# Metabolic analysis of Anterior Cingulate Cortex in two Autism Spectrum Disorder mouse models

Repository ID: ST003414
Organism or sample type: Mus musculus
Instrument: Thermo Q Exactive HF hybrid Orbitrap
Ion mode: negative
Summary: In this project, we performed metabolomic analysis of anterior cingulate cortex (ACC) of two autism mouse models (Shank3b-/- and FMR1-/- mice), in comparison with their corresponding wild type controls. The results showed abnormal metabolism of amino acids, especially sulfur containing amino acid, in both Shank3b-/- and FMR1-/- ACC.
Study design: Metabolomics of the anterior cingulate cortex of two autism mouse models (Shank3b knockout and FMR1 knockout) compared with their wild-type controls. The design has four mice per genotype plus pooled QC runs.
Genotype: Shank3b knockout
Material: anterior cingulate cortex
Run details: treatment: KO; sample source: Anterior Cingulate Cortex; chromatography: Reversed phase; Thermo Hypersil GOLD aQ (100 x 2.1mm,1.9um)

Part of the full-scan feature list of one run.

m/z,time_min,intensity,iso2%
368.985,2.18,2.3e5,-
130.092,2.18,2.1e5,-
130.095,2.18,1.5e5,-
116.935,2.18,1.4e5,-
487.132,2.18,1.1e5,-
124.041,2.19,2.6e5,-
325.066,2.19,1.4e5,-
244.066,2.19,1.1e6,-
303.084,2.19,5.2e5,-
122.025,2.20,3.6e5,-
200.057,2.20,3.1e5,-
235.044,2.20,1.6e5,-
130.083,2.20,1.2e5,-
469.102,2.20,1.3e5,-
243.133,2.20,1.2e5,-
359.004,2.21,4.9e5,-
410.939,2.21,2.9e5,-
176.961,2.21,1.2e5,-
346.057,2.21,1.2e5,-
181.051,2.22,2.7e5,-
190.986,2.22,2.0e5,-
234.908,2.22,1.6e5,-
116.952,2.23,2.6e5,-
175.963,2.23,1.3e5,-
371.921,2.24,7.2e5,-
414.931,2.24,1.2e5,-
240.969,2.25,2.6e5,-
234.990,2.27,1.3e5,-
116.932,2.28,2.7e5,-
235.041,2.28,1.8e5,-
228.065,2.29,1.6e5,-
117.920,2.29,1.4e5,-
100.934,2.30,3.8e5,-
374.158,2.30,1.5e5,-
248.024,2.31,2.5e5,-
303.944,2.31,1.4e5,-
293.032,2.31,5.5e5,-
449.195,2.31,4.8e5,-
441.998,2.31,4.0e5,-
265.037,2.31,2.2e5,-
484.008,2.31,2.1e5,-
288.077,2.31,2.1e5,-
292.034,2.31,2.0e5,-
519.975,2.31,1.1e5,-
247.027,2.32,1.1e6,-
377.124,2.32,8.5e5,-
308.045,2.32,7.0e5,20
354.077,2.32,4.8e5,33
364.106,2.32,2.9e5,-
283.165,2.32,2.8e5,-
258.959,2.32,2.0e5,-
317.102,2.32,1.8e5,-
283.004,2.32,1.7e5,-
482.013,2.32,1.5e5,-
246.029,2.33,6.9e5,-
441.000,2.33,2.8e5,-
381.096,2.33,1.1e5,-
212.091,2.33,6.1e5,-
116.921,2.33,5.2e5,-
272.100,2.33,2.7e5,-
448.198,2.33,2.0e5,-
389.051,2.33,2.0e5,-
235.045,2.33,1.1e5,-
554.084,2.33,1.1e5,-
115.041,2.34,3.9e5,-
483.011,2.34,3.1e5,-
308.053,2.34,3.1e5,-
116.906,2.34,2.5e5,-
132.092,2.34,2.2e5,-
113.927,2.34,1.9e5,-
388.053,2.34,1.4e5,-
236.044,2.34,1.6e5,-
485.006,2.34,1.4e5,-
442.995,2.34,1.2e5,-
285.978,2.34,1.1e5,-
260.956,2.35,1.3e5,-
130.113,2.36,5.1e5,-
116.952,2.37,2.4e5,-
130.062,2.38,4.4e5,-
237.973,2.38,2.2e5,-
116.907,2.38,2.1e5,-
234.988,2.38,1.3e5,-
130.114,2.39,3.9e5,-
130.115,2.40,3.3e5,-
235.912,2.40,1.9e5,-
235.040,2.40,1.8e5,-
442.054,2.40,1.2e5,-
116.951,2.41,2.3e5,-
229.039,2.41,2.3e5,-
234.909,2.42,1.5e5,-
176.951,2.44,1.8e5,-
449.899,2.44,1.4e5,-
236.043,2.45,2.3e5,-
235.045,2.45,1.4e5,-
234.962,2.45,1.1e5,-
356.908,2.46,2.3e5,-
235.041,2.48,1.7e5,-
411.937,2.49,4.9e5,-
220.961,2.49,3.9e5,-
235.912,2.50,2.4e5,-
